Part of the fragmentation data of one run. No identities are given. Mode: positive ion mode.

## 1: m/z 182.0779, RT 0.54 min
- 81.069 89
- 84.080 103
- 97.970 80
- 111.969 59
- 113.962 274
- 115.976 142
- 119.049 316
- 123.043 254
- 124.935 80
- 134.085 109
- 136.074 1000
- 137.995 106
- 139.981 74
- 140.949 83
- 141.961 153
- 147.044 348
- 155.077 68
- 159.968 242
- 163.045 65
- 165.055 1000
- 166.043 68
- 177.975 71
- 182.081 623

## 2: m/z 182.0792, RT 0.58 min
- 77.039 71
- 95.047 64
- 97.969 130
- 97.995 80
- 113.068 48
- 113.986 50
- 118.064 60
- 119.047 137
- 123.044 144
- 131.969 169
- 136.034 71
- 136.075 629
- 137.077 114
- 147.040 211
- 152.072 55
- 158.975 78
- 159.971 151
- 160.963 87
- 163.938 105
- 165.055 1000
- 172.958 64
- 177.975 80
- 182.081 696

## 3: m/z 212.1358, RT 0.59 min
- 125.072 32
- 125.987 20
- 133.101 20
- 143.997 32
- 167.116 94
- 168.121 36
- 195.113 1000
- 196.115 102
- 212.139 864

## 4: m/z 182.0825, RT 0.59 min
- 90.946 49
- 91.053 122
- 95.974 29
- 96.043 50
- 97.967 146
- 113.963 45
- 113.981 38
- 115.977 41
- 118.943 49
- 119.052 101
- 123.040 124
- 124.049 38
- 136.050 61
- 136.075 1000
- 137.072 50
- 141.953 122
- 141.976 65
- 143.968 38
- 145.926 45
- 147.046 56
- 148.051 50
- 159.969 306
- 160.045 58
- 165.056 807
- 166.057 43
- 166.079 31
- 182.083 585

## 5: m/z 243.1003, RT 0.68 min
- 84.043 119
- 86.059 107
- 114.057 45
- 126.011 193
- 132.063 119
- 141.070 70
- 151.090 41
- 159.971 24
- 160.993 45
- 185.105 31
- 193.000 26
- 197.093 383
- 198.097 27
- 199.162 27
- 212.010 25
- 225.022 43
- 225.087 1000
- 226.090 115
- 226.994 39
- 227.057 41
- 227.101 21
- 227.940 55
- 243.099 364

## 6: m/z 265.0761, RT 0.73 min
- 130.998 1000
- 146.060 828
- 158.055 655
- 176.978 621
- 236.040 689
- 243.995 759
- 247.082 552

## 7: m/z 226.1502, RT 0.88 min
- 86.062 364
- 90.971 77
- 125.062 113
- 141.065 93
- 178.970 77
- 179.062 69
- 179.124 190
- 180.173 93
- 184.967 113
- 197.066 93
- 197.089 664
- 198.098 125
- 199.015 89
- 209.127 1000
- 209.794 89
- 221.910 93

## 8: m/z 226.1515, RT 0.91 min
- 84.040 82
- 86.060 53
- 112.080 102
- 125.006 67
- 125.073 336
- 153.074 88
- 155.972 61
- 156.975 50
- 161.945 73
- 179.058 53
- 181.134 190
- 203.029 67
- 207.983 79
- 209.130 947
- 210.130 193
- 226.154 1000

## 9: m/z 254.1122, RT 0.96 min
- 113.073 181
- 125.074 348
- 127.032 110
- 152.129 129
- 155.074 219
- 155.978 135
- 167.118 335
- 194.133 368
- 195.080 116
- 195.112 1000
- 196.115 155
- 198.845 103
- 211.101 194
- 212.109 161
- 237.139 187

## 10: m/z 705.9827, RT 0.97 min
- 86.098 72
- 127.885 87
- 169.962 69
- 182.070 59
- 244.943 72
- 245.935 64
- 290.956 84
- 332.931 69
- 393.973 56
- 497.995 66
- 511.445 69
- 515.490 84
- 518.006 79
- 533.964 59
- 538.001 66
- 538.042 54
- 539.998 54
- 582.056 51
- 602.015 348
- 603.014 82
- 613.825 51
- 643.932 61
- 644.010 1000
- 645.016 384
- 659.958 66
- 682.100 56
- 689.996 69
- 705.979 670

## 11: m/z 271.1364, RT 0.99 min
- 123.081 79
- 133.102 113
- 139.035 127
- 141.064 137
- 146.942 113
- 165.100 79
- 183.116 168
- 200.949 68
- 208.106 86
- 211.108 685
- 252.236 55
- 254.078 209
- 254.114 1000
- 255.114 319
- 256.119 58
- 266.910 86
- 271.140 92

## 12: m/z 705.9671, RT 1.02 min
- 80.947 55
- 86.095 47
- 217.059 43
- 225.964 39
- 227.932 79
- 233.974 59
- 247.932 39
- 248.911 53
- 331.964 49
- 360.876 39
- 401.302 41
- 442.296 57
- 465.951 45
- 474.407 75
- 481.072 47
- 596.501 57
- 602.021 256
- 602.189 39
- 604.868 39
- 613.428 47
- 644.013 927
- 645.031 45
- 657.966 41
- 667.367 59
- 685.990 47
- 686.085 43
- 686.968 47
- 705.975 1000

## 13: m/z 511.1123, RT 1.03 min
- 166.000 61
- 244.844 87
- 247.043 58
- 266.992 119
- 267.053 1000
- 268.018 65
- 269.052 68
- 338.193 74
- 341.238 52
- 349.899 55
- 439.422 97
- 452.068 68
- 473.335 77
- 507.333 58
- 509.306 65

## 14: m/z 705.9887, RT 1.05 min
- 290.993 53
- 292.973 91
- 335.090 65
- 351.960 56
- 371.957 65
- 374.918 59
- 387.932 62
- 437.911 76
- 455.979 56
- 502.994 65
- 510.162 73
- 532.754 70
- 565.234 103
- 579.962 65
- 589.002 79
- 601.901 117
- 602.017 120
- 616.677 70
- 616.771 62
- 643.910 56
- 644.012 1000
- 645.003 325
- 646.007 129
- 657.964 109
- 678.497 73
- 685.972 106
- 693.051 62
- 705.982 786

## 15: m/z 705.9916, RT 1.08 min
- 82.944 102
- 232.987 106
- 251.948 86
- 288.990 94
- 365.943 102
- 387.738 114
- 417.956 102
- 435.986 118
- 441.435 122
- 455.990 153
- 500.934 137
- 502.916 102
- 506.378 86
- 517.140 106
- 601.924 90
- 602.021 620
- 616.811 90
- 623.030 110
- 643.927 153
- 644.014 1000
- 645.048 118
- 645.997 227
- 658.021 90
- 665.942 110
- 685.947 106
- 686.009 110
- 689.980 98
- 703.978 110

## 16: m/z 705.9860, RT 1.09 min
- 243.942 87
- 254.923 64
- 310.990 58
- 311.945 55
- 312.993 58
- 313.039 61
- 367.921 55
- 374.957 84
- 392.909 72
- 400.963 58
- 455.992 81
- 497.989 67
- 562.015 81
- 564.985 61
- 570.808 78
- 582.006 113
- 583.067 81
- 596.049 72
- 602.020 507
- 603.038 107
- 603.106 61
- 622.991 58
- 644.007 931
- 644.996 84
- 670.382 64
- 678.990 61
- 685.963 148
- 705.980 1000

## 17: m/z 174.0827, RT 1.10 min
- 106.961 780
- 113.057 732
- 116.966 757
- 145.996 1000
- 156.964 439
- 174.084 708

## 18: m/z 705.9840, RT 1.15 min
- 245.937 53
- 310.995 53
- 350.943 40
- 395.022 75
- 456.996 40
- 485.738 38
- 499.988 46
- 505.876 51
- 565.275 46
- 593.960 49
- 602.018 203
- 603.034 55
- 603.854 44
- 605.069 64
- 611.983 49
- 618.083 57
- 619.008 38
- 644.014 1000
- 645.012 42
- 665.961 75
- 677.105 38
- 699.732 46
- 705.981 554

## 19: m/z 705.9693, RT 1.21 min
- 256.834 45
- 333.952 146
- 334.950 47
- 349.948 64
- 373.750 45
- 397.134 85
- 455.942 66
- 455.980 66
- 458.793 59
- 461.882 38
- 475.937 66
- 517.983 45
- 582.015 49
- 602.019 294
- 629.995 40
- 639.919 42
- 644.010 1000
- 645.019 136
- 645.128 71
- 648.001 38
- 657.978 42
- 680.890 40
- 685.356 45
- 685.983 120
- 686.972 118
- 687.666 49

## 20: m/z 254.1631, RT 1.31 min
- 103.065 14
- 113.077 22
- 117.106 13
- 125.069 15
- 137.044 15
- 154.074 13
- 166.134 31
- 167.119 129
- 170.950 16
- 177.104 18
- 194.131 42
- 195.112 408
- 196.115 59
- 200.053 11
- 200.985 11
- 211.169 11
- 213.918 13
- 219.105 12
- 220.108 13
- 234.955 34
- 237.133 21
- 238.118 100
- 239.125 20
- 246.128 25
- 250.045 11
- 252.142 23
- 254.161 1000

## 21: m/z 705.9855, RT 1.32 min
- 84.956 59
- 89.106 72
- 142.874 66
- 245.940 85
- 266.923 79
- 296.933 131
- 311.947 59
- 331.948 108
- 358.951 92
- 394.960 66
- 395.959 75
- 413.995 72
- 426.798 92
- 517.525 82
- 522.001 62
- 539.993 95
- 561.929 89
- 575.959 66
- 593.148 82
- 602.025 498
- 608.212 111
- 619.307 75
- 622.027 62
- 643.853 66
- 644.008 1000
- 645.007 102
- 668.722 69
- 705.979 606

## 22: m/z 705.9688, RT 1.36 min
- 194.969 62
- 228.922 68
- 245.979 74
- 248.984 77
- 254.925 80
- 288.986 116
- 309.951 74
- 330.098 77
- 362.967 62
- 412.945 80
- 413.973 74
- 415.976 65
- 459.970 77
- 460.990 71
- 495.956 86
- 497.989 71
- 518.010 92
- 560.696 74
- 565.745 65
- 582.025 146
- 601.464 80
- 602.028 354
- 610.698 65
- 626.975 98
- 644.021 1000
- 644.905 83
- 644.999 128
- 685.971 137

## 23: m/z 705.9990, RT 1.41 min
- 90.089 52
- 267.940 42
- 269.103 42
- 302.892 33
- 331.955 39
- 335.908 35
- 371.960 48
- 408.990 33
- 435.984 37
- 457.824 37
- 466.422 37
- 469.871 78
- 505.905 59
- 511.289 46
- 570.844 31
- 570.975 31
- 575.724 46
- 582.010 42
- 582.067 70
- 602.023 118
- 603.014 39
- 632.398 39
- 637.960 35
- 643.876 37
- 644.008 1000
- 644.999 166
- 645.988 59
- 703.980 70

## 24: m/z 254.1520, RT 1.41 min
- 98.066 57
- 125.068 68
- 149.106 45
- 165.106 41
- 167.117 265
- 168.127 34
- 184.026 36
- 194.131 45
- 195.113 1000
- 196.125 45
- 212.141 47
- 238.116 140
- 240.973 34

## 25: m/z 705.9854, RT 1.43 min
- 82.942 33
- 248.201 38
- 270.944 37
- 289.939 43
- 351.960 53
- 378.426 37
- 397.030 37
- 404.959 33
- 415.955 37
- 416.816 38
- 435.982 35
- 438.241 40
- 439.998 35
- 498.998 40
- 502.013 41
- 512.949 38
- 575.721 56
- 582.007 41
- 585.113 33
- 599.465 33
- 602.041 96
- 644.007 869
- 645.010 137
- 645.967 48
- 665.964 53
- 685.978 67
- 686.980 35
- 705.980 1000

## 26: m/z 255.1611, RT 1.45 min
- 87.099 45
- 89.060 31
- 122.028 43
- 123.055 26
- 123.101 29
- 125.068 45
- 133.086 29
- 154.910 34
- 167.115 123
- 194.128 65
- 195.050 23
- 195.112 1000
- 196.116 175
- 210.139 40
- 210.860 27
- 220.112 28
- 237.141 34
- 238.123 104
- 239.126 29
- 249.046 29
- 255.165 211

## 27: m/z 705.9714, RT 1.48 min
- 84.960 72
- 89.108 82
- 240.029 89
- 245.940 61
- 271.057 72
- 275.130 65
- 302.109 102
- 329.904 72
- 371.964 102
- 373.962 65
- 393.959 65
- 435.980 82
- 455.995 61
- 519.998 61
- 562.016 72
- 563.023 85
- 590.101 85
- 593.958 99
- 601.972 85
- 602.025 331
- 619.983 61
- 639.960 65
- 640.143 89
- 643.921 61
- 644.008 1000
- 645.014 85
- 685.977 280
- 705.980 969

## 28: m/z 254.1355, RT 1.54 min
- 125.070 39
- 167.108 45
- 181.118 42
- 194.129 120
- 195.113 1000
- 196.115 227
- 213.916 29
- 223.041 40
- 226.748 54
- 234.917 37
- 234.951 42
- 235.141 39
- 237.060 26
- 237.126 34
- 238.108 29
- 239.153 34
- 240.941 39

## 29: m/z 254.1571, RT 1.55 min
- 97.074 23
- 98.059 13
- 125.071 49
- 141.977 15
- 154.078 19
- 166.874 13
- 167.122 73
- 180.084 20
- 186.939 21
- 194.130 39
- 195.113 498
- 196.116 79
- 197.128 14
- 198.922 16
- 220.105 26
- 228.946 14
- 230.947 14
- 236.933 12
- 237.009 11
- 237.136 40
- 237.231 12
- 238.115 25
- 239.123 35
- 239.154 23
- 240.913 19
- 254.161 1000

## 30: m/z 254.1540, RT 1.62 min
- 86.062 49
- 122.096 45
- 125.068 56
- 143.987 27
- 167.115 217
- 193.105 34
- 194.129 68
- 195.113 1000
- 196.077 22
- 196.114 134
- 213.030 38
- 214.930 34
- 236.865 34
- 237.135 46
- 238.119 80
- 239.146 25
- 240.933 57
- 246.025 31
- 247.981 29

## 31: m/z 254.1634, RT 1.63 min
- 112.090 30
- 113.132 19
- 125.071 78
- 137.045 15
- 150.089 24
- 153.066 19
- 167.119 90
- 168.125 13
- 194.133 55
- 195.082 16
- 195.113 526
- 196.115 65
- 197.111 17
- 197.132 16
- 197.186 11
- 202.860 17
- 212.147 18
- 221.878 15
- 236.931 13
- 237.125 31
- 238.117 84
- 238.143 38
- 254.160 1000

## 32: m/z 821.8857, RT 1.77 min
- 248.071 116
- 256.933 134
- 301.928 231
- 321.113 193
- 339.944 166
- 356.960 128
- 374.983 1000
- 411.835 178
- 449.023 356
- 469.830 205
- 484.867 116
- 498.872 169
- 500.882 223
- 501.886 294
- 528.876 223
- 542.889 416
- 560.902 318
- 597.738 116
- 602.909 309
- 626.777 172
- 656.776 166
- 730.817 231
- 731.842 119
- 780.878 142
- 803.870 730
- 804.882 329
- 805.887 145
- 821.885 757

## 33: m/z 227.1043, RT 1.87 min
- 84.042 71
- 85.049 95
- 87.043 58
- 109.090 61
- 114.965 82
- 116.071 174
- 127.038 50
- 136.929 63
- 139.116 61
- 142.968 45
- 144.986 55
- 161.946 42
- 181.092 187
- 182.100 74
- 186.951 53
- 195.095 53
- 204.970 63
- 208.928 42
- 209.020 142
- 209.092 1000
- 210.091 50
- 211.105 45
- 227.103 855

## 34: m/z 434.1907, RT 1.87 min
- 75.089 64
- 127.086 76
- 130.068 76
- 151.086 70
- 161.087 87
- 169.097 251
- 177.973 73
- 183.115 67
- 191.031 93
- 201.068 146
- 205.080 67
- 269.211 105
- 279.090 76
- 281.142 67
- 289.164 73
- 301.169 93
- 314.942 76
- 322.937 120
- 323.155 64
- 326.132 76
- 328.849 87
- 348.188 73
- 353.117 82
- 360.937 85
- 392.184 143
- 409.026 82
- 416.981 131
- 434.189 1000

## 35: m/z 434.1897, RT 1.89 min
- 127.081 61
- 159.065 63
- 169.097 156
- 183.145 74
- 201.066 42
- 218.049 42
- 227.930 48
- 257.196 101
- 272.172 44
- 288.123 53
- 289.032 50
- 289.165 113
- 294.093 74
- 305.913 40
- 313.063 40
- 313.145 40
- 320.068 42
- 327.908 46
- 333.193 40
- 349.348 46
- 355.202 50
- 362.865 74
- 374.182 61
- 377.146 42
- 392.176 44
- 410.860 48
- 415.142 48
- 434.190 1000

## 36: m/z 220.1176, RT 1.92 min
- 90.055 242
- 95.047 75
- 124.061 50
- 124.074 61
- 126.083 61
- 142.087 59
- 146.009 67
- 153.012 67
- 153.947 53
- 183.979 117
- 184.098 89
- 191.064 59
- 201.037 64
- 202.110 329
- 210.066 75
- 218.133 67
- 220.120 1000

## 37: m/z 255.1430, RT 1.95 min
- 125.071 71
- 163.150 21
- 164.027 21
- 167.118 127
- 168.117 23
- 169.136 65
- 195.113 509
- 196.118 95
- 197.130 171
- 238.118 1000
- 239.121 92
- 240.120 30

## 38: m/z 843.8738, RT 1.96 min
- 231.052 35
- 306.185 48
- 373.956 39
- 374.905 34
- 430.930 32
- 434.992 31
- 448.029 38
- 484.829 32
- 501.914 28
- 510.863 30
- 520.836 35
- 528.875 134
- 536.855 29
- 548.049 32
- 566.051 28
- 602.845 38
- 602.918 125
- 620.943 42
- 622.020 95
- 675.961 42
- 693.825 45
- 693.982 50
- 728.792 31
- 740.966 32
- 840.866 210
- 841.376 118
- 841.899 29
- 843.871 1000

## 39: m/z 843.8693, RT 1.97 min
- 181.988 29
- 218.043 28
- 345.038 29
- 399.124 31
- 413.837 33
- 442.832 35
- 455.814 34
- 465.086 39
- 477.986 36
- 511.986 32
- 520.845 31
- 520.926 29
- 528.874 127
- 542.892 31
- 558.860 37
- 559.852 44
- 576.867 35
- 602.912 109
- 603.909 36
- 619.013 30
- 622.037 45
- 644.007 30
- 803.876 29
- 821.882 31
- 840.862 240
- 841.364 161
- 841.854 37
- 843.867 1000

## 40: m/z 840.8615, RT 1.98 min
- 75.035 191
- 138.048 179
- 198.008 173
- 217.063 266
- 284.934 243
- 318.957 168
- 321.108 191
- 357.966 289
- 374.990 376
- 382.854 214
- 385.811 179
- 434.996 173
- 455.826 197
- 528.875 1000
- 529.894 272
- 542.890 318
- 543.480 173
- 548.080 168
- 602.920 884
- 603.912 318
- 626.790 173
- 693.963 376
- 753.763 254
- 755.130 173
- 777.421 179
- 803.884 439
- 821.877 520
- 840.871 913

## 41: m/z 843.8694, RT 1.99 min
- 201.066 47
- 250.026 37
- 277.136 65
- 351.988 39
- 361.748 45
- 402.978 39
- 422.913 39
- 431.016 86
- 449.020 45
- 449.946 48
- 469.841 48
- 475.012 47
- 484.832 47
- 520.841 63
- 528.879 188
- 542.888 59
- 574.035 48
- 576.971 37
- 602.921 169
- 622.039 47
- 672.009 38
- 693.966 83
- 803.893 41
- 832.354 54
- 840.865 360
- 841.374 107
- 841.866 45
- 843.864 1000

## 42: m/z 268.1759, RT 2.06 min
- 95.085 101
- 104.040 67
- 133.087 94
- 140.078 111
- 145.020 101
- 163.078 64
- 167.083 101
- 167.113 74
- 168.028 77
- 175.008 67
- 183.046 84
- 195.111 379
- 196.113 84
- 204.890 101
- 212.132 60
- 219.124 70
- 244.907 84
- 265.033 67
- 268.178 1000

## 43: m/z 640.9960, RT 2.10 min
- 146.991 424
- 188.958 252
- 245.067 293
- 249.090 263
- 252.929 273
- 304.943 242
- 345.977 212
- 375.025 273
- 380.190 232
- 387.074 222
- 408.033 293
- 435.888 212
- 461.533 273
- 478.998 232
- 491.947 313
- 524.965 333
- 543.006 242
- 562.016 646
- 567.087 344
- 582.524 333
- 583.006 222
- 602.020 1000
- 603.044 252
- 622.019 283
- 630.995 222
- 637.971 404
- 638.696 222
- 640.997 727

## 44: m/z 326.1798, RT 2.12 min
- 87.057 75
- 89.062 154
- 110.073 89
- 129.048 106
- 131.120 103
- 133.090 92
- 137.060 79
- 139.085 82
- 156.089 75
- 161.038 86
- 173.020 103
- 189.046 92
- 195.111 712
- 196.119 250
- 211.105 75
- 231.069 72
- 238.115 99
- 266.950 72
- 267.048 72
- 269.109 86
- 273.988 92
- 275.128 86
- 279.912 134
- 284.081 106
- 308.167 103
- 324.136 82
- 324.190 154
- 326.181 1000

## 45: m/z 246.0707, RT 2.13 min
- 83.987 101
- 88.036 420
- 104.049 135
- 106.042 155
- 118.947 121
- 124.085 246
- 126.011 1000
- 127.018 116
- 128.008 92
- 140.996 169
- 148.085 97
- 152.030 135
- 169.014 92
- 171.094 77
- 177.101 111
- 180.930 159
- 201.036 97
- 205.965 213
- 206.140 111
- 209.103 155
- 223.097 203
- 227.058 579
- 229.074 101
- 246.068 295

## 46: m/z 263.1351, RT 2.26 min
- 110.071 24
- 128.071 24
- 168.108 21
- 187.092 27
- 193.941 24
- 219.130 34
- 247.112 24
- 252.920 23
- 261.130 1000
- 263.136 240

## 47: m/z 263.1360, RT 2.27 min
- 87.041 24
- 120.085 30
- 122.878 20
- 123.036 28
- 132.081 27
- 229.127 39
- 230.119 38
- 256.141 36
- 261.130 1000
- 263.136 346

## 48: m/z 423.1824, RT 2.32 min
- 125.952 43
- 203.031 50
- 226.098 30
- 235.088 51
- 236.061 27
- 243.999 28
- 255.237 34
- 261.131 344
- 264.078 40
- 271.896 31
- 279.148 28
- 284.068 33
- 333.651 43
- 338.231 27
- 347.156 33
- 351.226 28
- 377.016 23
- 381.044 28
- 402.944 26
- 403.217 33
- 419.207 30
- 421.170 36
- 421.201 23
- 423.181 1000

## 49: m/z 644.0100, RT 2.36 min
- 171.063 56
- 235.090 52
- 267.110 54
- 274.938 54
- 280.015 54
- 285.021 52
- 287.117 58
- 307.999 84
- 308.941 62
- 310.941 62
- 310.992 56
- 311.951 54
- 377.258 70
- 397.908 58
- 426.792 64
- 430.073 72
- 432.129 72
- 471.881 70
- 600.941 52
- 601.968 56
- 602.025 271
- 622.039 62
- 636.958 54
- 641.003 283
- 641.262 56
- 641.507 130
- 642.205 78
- 644.010 1000

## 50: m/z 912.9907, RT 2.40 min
- 117.010 104
- 117.069 36
- 186.031 696
- 188.024 105
- 232.028 33
- 247.047 45
- 276.108 39
- 387.329 52
- 405.996 46
- 422.194 42
- 465.029 37
- 506.901 33
- 519.954 58
- 548.198 37
- 587.433 70
- 597.817 33
- 602.121 36
- 621.875 35
- 622.029 46
- 624.044 32
- 655.455 70
- 668.294 35
- 684.124 42
- 731.387 53
- 749.344 42
- 779.444 43
- 834.194 37
- 912.990 1000

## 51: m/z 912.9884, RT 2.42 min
- 112.018 31
- 117.009 46
- 120.008 39
- 145.003 39
- 186.033 904
- 187.030 119
- 188.042 45
- 192.062 26
- 208.227 30
- 382.002 29
- 453.074 41
- 458.270 28
- 461.745 32
- 508.996 30
- 519.116 27
- 543.891 26
- 557.093 27
- 559.052 37
- 595.576 31
- 622.040 45
- 674.985 26
- 699.781 30
- 721.096 32
- 761.566 33
- 768.065 41
- 774.032 31
- 786.577 35
- 912.987 1000

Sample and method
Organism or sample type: Homo sapiens
Instrument: maXis
Study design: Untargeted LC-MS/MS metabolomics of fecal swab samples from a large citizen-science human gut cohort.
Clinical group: unhealthy (not otherwise specified)
Material: feces
Extract: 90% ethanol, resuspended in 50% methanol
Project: AmericanGut3K dataset
Tags: Fecal
Repository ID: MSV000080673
